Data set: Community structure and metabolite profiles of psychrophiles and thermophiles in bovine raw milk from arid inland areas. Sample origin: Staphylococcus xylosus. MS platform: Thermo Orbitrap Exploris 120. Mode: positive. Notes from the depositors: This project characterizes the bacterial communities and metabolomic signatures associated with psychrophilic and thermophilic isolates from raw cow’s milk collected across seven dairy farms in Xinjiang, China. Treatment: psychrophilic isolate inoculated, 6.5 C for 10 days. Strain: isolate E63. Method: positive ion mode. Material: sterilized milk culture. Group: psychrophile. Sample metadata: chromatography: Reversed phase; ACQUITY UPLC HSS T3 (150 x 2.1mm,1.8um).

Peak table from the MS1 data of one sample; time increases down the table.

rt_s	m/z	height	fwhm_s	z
217	436.1456	1.0e5	9	1
217	366.5880	8.4e4	8	-
218	275.5263	8.6e4	3	3
218	310.1138	7.0e4	211	-
218	172.1123	6.3e4	3	-
218	124.0871	3.8e5	5	-
218	298.8615	1.5e5	4	3
218	290.5240	1.2e5	3	-
218	544.3505	5.7e4	8	-
218	536.1661	4.3e4	189	-
218	882.5697	3.5e5	5	1
218	223.4878	1.1e5	5	3
218	222.1492	6.6e4	7	-
218	548.3750	2.8e5	11	1
218	447.7886	1.1e5	3	2
219	319.5404	1.2e5	7	3
219	576.3699	1.1e5	5	2
219	635.3677	8.7e4	3	1
219	274.4381	4.9e4	7	-
219	479.3085	4.7e4	8	-
219	274.9420	3.3e5	10	2
219	288.6887	2.1e5	7	-
219	384.5826	1.6e5	6	3
219	288.9395	1.5e5	7	-
219	399.9268	5.8e4	3	-
219	365.9192	3.0e5	10	3
219	274.1875	8.5e4	4	-
219	402.2338	4.6e4	4	-
220	293.1914	9.8e4	2	2
220	208.8124	4.8e4	2	-
220	275.1928	1.0e5	11	-
220	338.2040	5.4e4	4	3
220	299.6952	2.2e5	8	-
220	399.2580	1.2e5	7	3
220	289.1904	6.4e4	9	-
220	340.2601	5.5e4	3	-
220	926.5960	5.2e4	2	1
220	463.8018	3.6e5	4	2
220	215.1257	2.4e5	9	1
220	598.3832	1.1e5	10	2
221	555.3646	9.7e4	2	1
221	337.2178	7.8e4	2	2
221	285.6976	5.0e4	9	-
221	361.2422	4.7e4	3	-
221	350.2074	4.4e4	4	-
221	193.1437	4.9e4	7	-
221	299.9461	1.4e5	8	-
221	245.1363	7.0e4	6	-
222	360.2387	2.2e5	3	-
222	169.0763	1.4e5	3	-
222	124.0871	3.5e5	10	-
222	281.1860	3.2e5	7	2
222	223.1544	1.4e5	6	1
223	328.2002	2.4e5	3	3
223	374.9134	1.7e5	7	-
223	248.2224	1.1e5	2	1
223	561.3648	7.4e4	8	-
223	310.7018	5.3e4	8	2
223	365.2126	5.2e4	5	-
223	267.1806	2.5e5	4	-
223	289.1627	1.4e5	4	1
223	491.7966	1.1e5	3	2
223	446.2391	8.5e4	3	1
223	186.1492	4.9e4	3	-
223	322.2123	3.9e5	3	2
223	643.4174	9.0e4	3	1
223	281.4368	2.1e5	7	-
223	375.2482	6.6e4	7	-
223	561.8664	4.5e4	7	-
224	374.5790	2.2e5	7	-
224	292.9449	8.7e4	5	-
224	358.2229	5.2e4	3	-
224	100.5100	2.3e5	29	-
224	583.8796	3.7e5	11	2
224	415.2545	1.1e5	3	1
224	437.2364	6.9e4	3	-
225	130.1592	1.7e5	16	-
225	299.5334	4.4e4	3	-
225	284.1861	3.9e5	3	2
225	567.3648	3.6e5	3	1
225	603.3416	2.2e5	2	1
225	265.1439	5.8e4	3	-
226	350.2073	3.0e5	3	2
226	699.4068	8.0e4	2	1
226	356.2073	1.2e5	3	2
226	711.4066	8.7e4	2	1
226	605.8926	6.2e4	9	-
226	303.7008	4.9e4	10	-
227	332.2002	1.3e5	2	3
227	497.7967	7.9e4	2	2
227	743.4329	6.2e4	3	1
227	238.6623	5.7e4	11	-
227	291.1940	6.0e4	3	2
227	372.2204	2.3e5	3	2
228	584.8825	4.8e4	10	-
228	154.0420	2.0e5	3	-
228	303.4500	1.1e5	10	-
228	156.0390	7.0e4	2	-
228	416.2286	2.7e5	4	1
228	303.1993	1.6e5	9	-
228	605.3909	1.0e5	9	-
228	307.2071	4.6e4	3	-
228	342.8756	3.6e5	4	3
228	513.8097	2.0e5	5	2
229	172.1124	2.5e5	7	1
229	328.4541	1.1e5	3	-
229	317.1966	8.2e4	4	2
229	403.9298	7.7e4	10	3
229	459.2809	1.2e5	3	1
229	481.2628	7.1e4	3	-
229	328.7050	5.2e4	6	-
229	271.0606	4.6e4	4	-
230	357.5512	9.9e4	4	3
230	437.2686	6.4e4	6	-
230	317.4474	5.5e4	6	-
230	378.5792	5.3e4	8	-
230	460.2553	1.9e5	4	1
230	111.1170	1.9e5	3	1
230	328.2023	1.8e5	4	3
230	166.1229	6.8e4	2	-
230	267.0505	1.8e5	3	1
230	183.0920	1.7e5	2	1
230	655.3991	6.3e4	7	2
230	535.8232	4.6e4	6	-
231	996.6021	5.9e4	2	1
231	437.6030	4.5e4	7	-
231	102.0340	2.0e5	20	-
232	124.0871	3.5e5	1	-
232	161.0600	1.2e5	3	-
232	427.2650	6.3e4	7	-
232	490.2869	4.4e4	3	-
233	259.1521	1.6e5	7	1
233	320.7007	1.5e5	7	2
233	237.1701	1.1e5	7	-
233	640.8955	5.6e4	8	2
233	284.2073	4.4e4	4	-
233	170.1179	1.9e5	2	1
233	503.3074	9.6e4	2	1
233	347.5477	9.2e4	3	3
233	525.2890	6.1e4	3	-
233	188.1285	5.2e4	3	-
233	320.9515	1.1e5	7	-
233	212.1186	9.8e4	3	-
233	210.1104	6.0e4	3	-
233	520.8180	4.3e4	2	-
234	640.3937	6.7e4	10	-
234	267.1807	4.6e4	4	-
234	287.0743	6.1e4	8	-
235	372.2207	3.3e5	3	2
235	427.5995	4.7e4	9	-
235	743.4332	4.4e4	6	1
235	166.1440	4.4e4	3	-
235	103.0755	4.1e5	2	1
235	178.1230	5.2e4	3	-
235	117.0912	1.8e5	3	-
235	475.3263	9.1e4	2	1
236	453.3444	1.1e5	2	1
236	238.1078	1.0e5	3	-
236	260.0898	5.8e4	2	-
236	220.0972	5.3e4	3	-
236	309.1315	5.1e4	2	-
236	345.2406	4.6e4	5	3
236	564.3599	4.2e5	2	1
236	124.0871	3.7e5	5	-
236	345.8997	8.4e4	3	3
236	547.3333	7.9e4	2	1
236	569.3152	4.7e4	3	1
237	350.2073	6.5e4	2	2
237	394.2334	6.0e4	3	2
237	230.1403	5.2e4	12	-
238	460.2551	4.4e4	2	-
238	234.0917	4.3e4	3	-
239	267.1708	4.5e4	2	-
239	380.8864	1.2e5	2	3
239	608.3861	3.1e5	2	1
239	182.0967	5.7e4	3	-
239	591.3596	5.3e4	2	-
239	416.2495	5.4e4	6	-
240	425.1815	6.7e4	2	-
240	314.1755	4.8e4	5	-
240	303.1784	7.6e4	5	-
240	428.2286	8.2e4	2	-
240	295.1963	5.1e4	3	-
241	281.1963	1.3e5	5	1
241	124.0871	3.9e5	4	-
241	652.4123	1.9e5	2	1
241	423.1657	1.0e5	2	1
241	308.8772	6.7e4	4	3
242	298.0902	2.5e5	3	1
242	258.0976	1.1e5	3	-
242	446.3059	9.5e4	18	-
242	185.1150	7.3e4	18	-
242	219.1020	1.2e5	2	1
242	124.0871	4.0e5	1	-
242	213.1026	1.5e5	2	1
243	376.7571	1.5e5	3	2
243	379.2281	8.1e4	3	2
243	460.2548	1.3e5	2	1
243	259.1520	1.1e5	4	-
243	460.2760	4.5e4	4	-
